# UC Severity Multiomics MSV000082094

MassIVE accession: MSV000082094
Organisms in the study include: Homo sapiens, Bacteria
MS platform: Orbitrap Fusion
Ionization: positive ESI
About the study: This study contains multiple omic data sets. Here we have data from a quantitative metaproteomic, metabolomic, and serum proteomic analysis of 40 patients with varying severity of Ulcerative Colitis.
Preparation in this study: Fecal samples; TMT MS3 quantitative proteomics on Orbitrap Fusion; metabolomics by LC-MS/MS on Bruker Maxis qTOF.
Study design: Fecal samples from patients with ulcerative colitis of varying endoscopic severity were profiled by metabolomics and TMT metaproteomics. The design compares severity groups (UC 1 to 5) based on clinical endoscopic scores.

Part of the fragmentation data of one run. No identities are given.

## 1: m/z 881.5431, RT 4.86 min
• {"mz": 337.2494, "int": 4}
• {"mz": 355.2592, "int": 100}
• {"mz": 356.2633, "int": 24}
• {"mz": 357.2712, "int": 15}
• {"mz": 359.2825, "int": 4}
• {"mz": 371.2548, "int": 14}
• {"mz": 372.2545, "int": 6}
• {"mz": 373.2685, "int": 57}
• {"mz": 374.2742, "int": 21}
• {"mz": 389.2641, "int": 24}
• {"mz": 390.2690, "int": 9}
• {"mz": 407.2768, "int": 11}
• {"mz": 591.3201, "int": 9}
• {"mz": 592.2969, "int": 4}

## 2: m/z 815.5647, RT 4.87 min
• {"mz": 335.2315, "int": 6}
• {"mz": 353.2437, "int": 24}
• {"mz": 354.2451, "int": 7}
• {"mz": 355.2603, "int": 36}
• {"mz": 356.2630, "int": 9}
• {"mz": 371.2552, "int": 70}
• {"mz": 372.2609, "int": 18}
• {"mz": 373.2701, "int": 30}
• {"mz": 374.2735, "int": 10}
• {"mz": 389.2638, "int": 100}
• {"mz": 390.2696, "int": 28}
• {"mz": 407.2747, "int": 54}
• {"mz": 408.2793, "int": 13}
• {"mz": 591.3122, "int": 5}

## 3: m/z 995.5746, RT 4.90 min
• {"mz": 301.1544, "int": 2}
• {"mz": 303.1632, "int": 2}
• {"mz": 407.2103, "int": 2}
• {"mz": 464.2165, "int": 2}
• {"mz": 465.2205, "int": 7}
• {"mz": 466.2090, "int": 2}
• {"mz": 589.2422, "int": 4}
• {"mz": 589.2969, "int": 100}
• {"mz": 590.3019, "int": 49}
• {"mz": 591.2386, "int": 5}
• {"mz": 591.3102, "int": 16}
• {"mz": 592.3165, "int": 4}

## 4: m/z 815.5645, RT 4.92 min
• {"mz": 303.1687, "int": 11}
• {"mz": 351.2240, "int": 17}
• {"mz": 355.2606, "int": 25}
• {"mz": 356.2609, "int": 12}
• {"mz": 357.2748, "int": 10}
• {"mz": 369.2367, "int": 21}
• {"mz": 371.2563, "int": 20}
• {"mz": 373.2714, "int": 100}
• {"mz": 374.2719, "int": 19}
• {"mz": 387.2519, "int": 68}
• {"mz": 389.2637, "int": 16}
• {"mz": 406.2605, "int": 8}
• {"mz": 407.2757, "int": 12}
• {"mz": 591.3156, "int": 10}

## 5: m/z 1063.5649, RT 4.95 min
• {"mz": 204.0781, "int": 2}
• {"mz": 205.0912, "int": 2}
• {"mz": 291.1710, "int": 3}
• {"mz": 303.1524, "int": 2}
• {"mz": 432.1723, "int": 2}
• {"mz": 538.3347, "int": 2}
• {"mz": 578.4218, "int": 3}
• {"mz": 589.3068, "int": 9}
• {"mz": 590.3071, "int": 5}
• {"mz": 591.3137, "int": 100}
• {"mz": 592.3131, "int": 43}
• {"mz": 593.3248, "int": 11}

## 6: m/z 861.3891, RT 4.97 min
• {"mz": 166.0873, "int": 4}
• {"mz": 343.1627, "int": 17}
• {"mz": 344.1737, "int": 7}
• {"mz": 345.1662, "int": 3}
• {"mz": 355.2600, "int": 6}
• {"mz": 373.2740, "int": 4}
• {"mz": 466.2227, "int": 4}
• {"mz": 467.2400, "int": 8}
• {"mz": 468.2434, "int": 4}
• {"mz": 571.2228, "int": 5}
• {"mz": 589.3065, "int": 5}
• {"mz": 591.3148, "int": 100}
• {"mz": 592.3200, "int": 37}
• {"mz": 593.3292, "int": 5}

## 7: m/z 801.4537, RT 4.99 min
• {"mz": 166.0791, "int": 8}
• {"mz": 180.0995, "int": 22}
• {"mz": 209.1283, "int": 21}
• {"mz": 291.1638, "int": 13}
• {"mz": 303.1656, "int": 91}
• {"mz": 304.1690, "int": 27}
• {"mz": 374.2029, "int": 10}
• {"mz": 387.2108, "int": 27}
• {"mz": 388.2157, "int": 9}
• {"mz": 499.2856, "int": 27}
• {"mz": 500.2831, "int": 6}
• {"mz": 511.2872, "int": 100}
• {"mz": 512.2926, "int": 43}
• {"mz": 591.3170, "int": 7}

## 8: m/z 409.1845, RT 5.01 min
• {"mz": 95.0832, "int": 6}
• {"mz": 123.0412, "int": 14}
• {"mz": 171.1130, "int": 7}
• {"mz": 183.1124, "int": 6}
• {"mz": 193.0476, "int": 14}
• {"mz": 207.0674, "int": 16}
• {"mz": 208.0659, "int": 7}
• {"mz": 221.0446, "int": 100}
• {"mz": 222.0471, "int": 9}
• {"mz": 223.0619, "int": 9}
• {"mz": 249.0383, "int": 36}
• {"mz": 267.0454, "int": 12}
• {"mz": 277.1095, "int": 13}
• {"mz": 305.0987, "int": 8}

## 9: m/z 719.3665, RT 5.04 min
• {"mz": 180.0963, "int": 8}
• {"mz": 283.1430, "int": 6}
• {"mz": 306.1297, "int": 5}
• {"mz": 343.1645, "int": 100}
• {"mz": 344.1668, "int": 16}
• {"mz": 355.2569, "int": 7}
• {"mz": 377.2875, "int": 5}
• {"mz": 395.3008, "int": 9}
• {"mz": 429.1965, "int": 5}
• {"mz": 466.2424, "int": 9}
• {"mz": 467.2379, "int": 15}
• {"mz": 591.3170, "int": 74}
• {"mz": 592.3162, "int": 26}
• {"mz": 593.3168, "int": 12}

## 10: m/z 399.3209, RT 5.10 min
• {"mz": 98.0977, "int": 92}
• {"mz": 119.0874, "int": 69}
• {"mz": 123.0466, "int": 48}
• {"mz": 143.0706, "int": 51}
• {"mz": 147.1065, "int": 61}
• {"mz": 149.0962, "int": 68}
• {"mz": 149.1341, "int": 47}
• {"mz": 167.0298, "int": 64}
• {"mz": 199.0218, "int": 100}
• {"mz": 209.0733, "int": 67}
• {"mz": 238.0332, "int": 99}
• {"mz": 239.1824, "int": 47}
• {"mz": 257.1242, "int": 49}
• {"mz": 363.2979, "int": 54}

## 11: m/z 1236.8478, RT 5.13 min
• {"mz": 353.2450, "int": 5}
• {"mz": 389.2644, "int": 14}
• {"mz": 407.2736, "int": 12}
• {"mz": 408.2794, "int": 3}
• {"mz": 424.2999, "int": 100}
• {"mz": 425.3039, "int": 27}
• {"mz": 426.3083, "int": 5}
• {"mz": 813.5406, "int": 26}
• {"mz": 814.5444, "int": 13}
• {"mz": 815.5471, "int": 3}
• {"mz": 830.5682, "int": 27}
• {"mz": 831.5731, "int": 13}
• {"mz": 832.5802, "int": 4}
• {"mz": 835.5289, "int": 5}

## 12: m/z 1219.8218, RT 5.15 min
• {"mz": 353.2459, "int": 16}
• {"mz": 354.2494, "int": 4}
• {"mz": 371.2575, "int": 9}
• {"mz": 372.2650, "int": 3}
• {"mz": 389.2678, "int": 42}
• {"mz": 390.2726, "int": 9}
• {"mz": 391.2739, "int": 2}
• {"mz": 407.2792, "int": 100}
• {"mz": 408.2821, "int": 29}
• {"mz": 409.2832, "int": 5}
• {"mz": 811.5222, "int": 3}
• {"mz": 813.5519, "int": 40}
• {"mz": 814.5567, "int": 22}
• {"mz": 815.5582, "int": 7}

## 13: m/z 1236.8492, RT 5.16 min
• {"mz": 389.2672, "int": 12}
• {"mz": 407.2763, "int": 54}
• {"mz": 408.2784, "int": 13}
• {"mz": 422.2838, "int": 13}
• {"mz": 423.2888, "int": 6}
• {"mz": 424.3019, "int": 100}
• {"mz": 425.3066, "int": 22}
• {"mz": 429.2540, "int": 12}
• {"mz": 813.5403, "int": 19}
• {"mz": 814.5512, "int": 12}
• {"mz": 830.5674, "int": 15}
• {"mz": 831.5677, "int": 7}
• {"mz": 832.5925, "int": 5}
• {"mz": 835.5203, "int": 6}

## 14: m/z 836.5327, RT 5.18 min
• {"mz": 205.1045, "int": 7}
• {"mz": 303.1611, "int": 13}
• {"mz": 310.2386, "int": 7}
• {"mz": 343.1582, "int": 9}
• {"mz": 389.2631, "int": 15}
• {"mz": 427.2482, "int": 52}
• {"mz": 428.2354, "int": 11}
• {"mz": 428.2601, "int": 15}
• {"mz": 429.2584, "int": 100}
• {"mz": 430.2457, "int": 33}
• {"mz": 431.1914, "int": 11}
• {"mz": 431.2602, "int": 32}
• {"mz": 433.1876, "int": 11}
• {"mz": 433.2247, "int": 8}

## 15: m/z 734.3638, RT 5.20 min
• {"mz": 180.1013, "int": 10}
• {"mz": 197.0637, "int": 6}
• {"mz": 303.1731, "int": 9}
• {"mz": 305.1041, "int": 25}
• {"mz": 306.1088, "int": 7}
• {"mz": 307.1193, "int": 36}
• {"mz": 308.1191, "int": 8}
• {"mz": 329.1366, "int": 4}
• {"mz": 430.1819, "int": 14}
• {"mz": 431.1893, "int": 8}
• {"mz": 432.2081, "int": 100}
• {"mz": 433.2074, "int": 24}
• {"mz": 434.1907, "int": 6}
• {"mz": 435.2169, "int": 5}

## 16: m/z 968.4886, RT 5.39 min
• {"mz": 357.2809, "int": 9}
• {"mz": 358.2880, "int": 7}
• {"mz": 379.2527, "int": 5}
• {"mz": 380.2607, "int": 5}
• {"mz": 392.3169, "int": 6}
• {"mz": 393.3175, "int": 5}
• {"mz": 397.2708, "int": 100}
• {"mz": 398.2715, "int": 25}
• {"mz": 399.2721, "int": 6}
• {"mz": 415.2868, "int": 4}
• {"mz": 495.2417, "int": 13}
• {"mz": 496.2350, "int": 5}
• {"mz": 497.2360, "int": 4}
• {"mz": 789.5910, "int": 3}

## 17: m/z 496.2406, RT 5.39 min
• {"mz": 94.0693, "int": 7}
• {"mz": 119.0863, "int": 7}
• {"mz": 133.1039, "int": 7}
• {"mz": 162.1368, "int": 8}
• {"mz": 184.0758, "int": 14}
• {"mz": 216.1204, "int": 7}
• {"mz": 217.0917, "int": 9}
• {"mz": 253.1848, "int": 8}
• {"mz": 275.1028, "int": 9}
• {"mz": 295.1604, "int": 9}
• {"mz": 300.1627, "int": 8}
• {"mz": 306.2226, "int": 8}
• {"mz": 397.2697, "int": 100}
• {"mz": 398.2735, "int": 21}

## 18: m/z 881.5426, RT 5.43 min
• {"mz": 337.2554, "int": 2}
• {"mz": 355.2628, "int": 78}
• {"mz": 356.2634, "int": 22}
• {"mz": 357.2766, "int": 16}
• {"mz": 358.2805, "int": 3}
• {"mz": 371.2588, "int": 6}
• {"mz": 373.2720, "int": 100}
• {"mz": 374.2752, "int": 24}
• {"mz": 375.2784, "int": 3}
• {"mz": 391.2823, "int": 6}
• {"mz": 399.3293, "int": 4}

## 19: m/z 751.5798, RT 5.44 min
• {"mz": 240.2321, "int": 100}
• {"mz": 241.2356, "int": 16}
• {"mz": 343.2961, "int": 36}
• {"mz": 344.2965, "int": 7}

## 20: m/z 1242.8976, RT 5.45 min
• {"mz": 355.2646, "int": 4}
• {"mz": 373.2737, "int": 18}
• {"mz": 374.2831, "int": 4}
• {"mz": 391.2783, "int": 4}
• {"mz": 426.3203, "int": 100}
• {"mz": 427.3254, "int": 26}
• {"mz": 799.5727, "int": 4}
• {"mz": 817.5717, "int": 94}
• {"mz": 818.5729, "int": 52}
• {"mz": 819.5850, "int": 13}
• {"mz": 834.5888, "int": 47}
• {"mz": 835.5912, "int": 28}
• {"mz": 836.5909, "int": 8}
• {"mz": 839.5324, "int": 4}

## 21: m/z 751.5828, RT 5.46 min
• {"mz": 240.2310, "int": 100}
• {"mz": 241.2305, "int": 25}
• {"mz": 343.2913, "int": 28}
• {"mz": 344.2971, "int": 7}
• {"mz": 355.2590, "int": 6}
• {"mz": 356.2503, "int": 2}
• {"mz": 373.2379, "int": 2}

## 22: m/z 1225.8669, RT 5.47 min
• {"mz": 355.2582, "int": 21}
• {"mz": 356.2601, "int": 5}
• {"mz": 373.2696, "int": 78}
• {"mz": 374.2711, "int": 18}
• {"mz": 375.2761, "int": 4}
• {"mz": 391.2798, "int": 9}
• {"mz": 392.2802, "int": 4}
• {"mz": 781.5552, "int": 2}
• {"mz": 799.5623, "int": 12}
• {"mz": 800.5616, "int": 8}
• {"mz": 817.5735, "int": 100}
• {"mz": 818.5756, "int": 61}
• {"mz": 819.5824, "int": 15}
• {"mz": 820.5811, "int": 3}

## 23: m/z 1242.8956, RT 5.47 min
• {"mz": 355.2627, "int": 4}
• {"mz": 373.2723, "int": 15}
• {"mz": 374.2724, "int": 4}
• {"mz": 426.3191, "int": 100}
• {"mz": 427.3224, "int": 25}
• {"mz": 428.3277, "int": 4}
• {"mz": 799.5657, "int": 3}
• {"mz": 817.5776, "int": 87}
• {"mz": 818.5827, "int": 44}
• {"mz": 819.5839, "int": 14}
• {"mz": 834.6010, "int": 41}
• {"mz": 835.6061, "int": 24}
• {"mz": 836.6068, "int": 5}
• {"mz": 839.5591, "int": 4}

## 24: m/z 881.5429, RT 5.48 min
• {"mz": 159.1185, "int": 4}
• {"mz": 319.2334, "int": 4}
• {"mz": 337.2523, "int": 6}
• {"mz": 355.2601, "int": 94}
• {"mz": 356.2652, "int": 16}
• {"mz": 357.2742, "int": 12}
• {"mz": 373.2713, "int": 100}
• {"mz": 374.2783, "int": 20}
• {"mz": 375.2795, "int": 5}
• {"mz": 391.2864, "int": 9}
• {"mz": 399.3286, "int": 6}
• {"mz": 418.3380, "int": 5}
• {"mz": 470.3432, "int": 4}
• {"mz": 471.2120, "int": 4}

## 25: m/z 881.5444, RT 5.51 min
• {"mz": 355.2653, "int": 46}
• {"mz": 373.2674, "int": 30}
• {"mz": 381.3150, "int": 21}
• {"mz": 399.3217, "int": 65}
• {"mz": 400.3363, "int": 16}
• {"mz": 401.3374, "int": 15}
• {"mz": 417.3309, "int": 100}
• {"mz": 418.3366, "int": 55}
• {"mz": 435.3415, "int": 25}
• {"mz": 453.3563, "int": 19}
• {"mz": 470.3806, "int": 56}
• {"mz": 471.3884, "int": 41}
• {"mz": 473.3170, "int": 16}
• {"mz": 475.3382, "int": 69}

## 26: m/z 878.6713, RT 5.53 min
• {"mz": 303.1702, "int": 13}
• {"mz": 355.2688, "int": 12}
• {"mz": 373.2735, "int": 21}
• {"mz": 381.3162, "int": 23}
• {"mz": 399.3265, "int": 54}
• {"mz": 400.3274, "int": 23}
• {"mz": 417.3381, "int": 86}
• {"mz": 418.3383, "int": 14}
• {"mz": 435.3472, "int": 21}
• {"mz": 436.3524, "int": 11}
• {"mz": 470.3827, "int": 100}
• {"mz": 471.3861, "int": 25}
• {"mz": 473.3298, "int": 12}
• {"mz": 475.3494, "int": 17}

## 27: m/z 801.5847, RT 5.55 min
• {"mz": 213.1610, "int": 3}
• {"mz": 245.1535, "int": 3}
• {"mz": 246.1514, "int": 4}
• {"mz": 319.2343, "int": 4}
• {"mz": 337.2549, "int": 7}
• {"mz": 355.2598, "int": 100}
• {"mz": 356.2657, "int": 20}
• {"mz": 357.2796, "int": 5}
• {"mz": 371.2481, "int": 6}
• {"mz": 373.2740, "int": 41}
• {"mz": 374.2775, "int": 12}
• {"mz": 375.2705, "int": 3}
• {"mz": 389.2663, "int": 3}
• {"mz": 391.2769, "int": 3}

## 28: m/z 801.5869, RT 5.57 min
• {"mz": 190.1669, "int": 4}
• {"mz": 245.1468, "int": 3}
• {"mz": 332.1917, "int": 3}
• {"mz": 337.2518, "int": 7}
• {"mz": 347.3161, "int": 5}
• {"mz": 353.2527, "int": 4}
• {"mz": 355.2616, "int": 100}
• {"mz": 356.2666, "int": 25}
• {"mz": 357.2709, "int": 4}
• {"mz": 371.2524, "int": 5}
• {"mz": 373.2709, "int": 53}
• {"mz": 374.2753, "int": 15}
• {"mz": 511.2541, "int": 4}
• {"mz": 567.3344, "int": 3}

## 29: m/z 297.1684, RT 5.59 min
• {"mz": 106.0655, "int": 19}
• {"mz": 124.0731, "int": 12}
• {"mz": 125.0857, "int": 16}
• {"mz": 126.0924, "int": 21}
• {"mz": 131.0718, "int": 26}
• {"mz": 136.0775, "int": 18}
• {"mz": 138.0895, "int": 22}
• {"mz": 161.0625, "int": 9}
• {"mz": 164.0702, "int": 12}
• {"mz": 166.0860, "int": 100}
• {"mz": 167.0935, "int": 12}
• {"mz": 179.0940, "int": 14}
• {"mz": 180.1020, "int": 78}
• {"mz": 271.1456, "int": 9}

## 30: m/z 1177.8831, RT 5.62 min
• {"mz": 339.2657, "int": 3}
• {"mz": 357.2762, "int": 100}
• {"mz": 358.2797, "int": 28}
• {"mz": 359.2826, "int": 4}
• {"mz": 375.2871, "int": 30}
• {"mz": 376.2904, "int": 10}
• {"mz": 749.5692, "int": 3}
• {"mz": 767.5795, "int": 3}
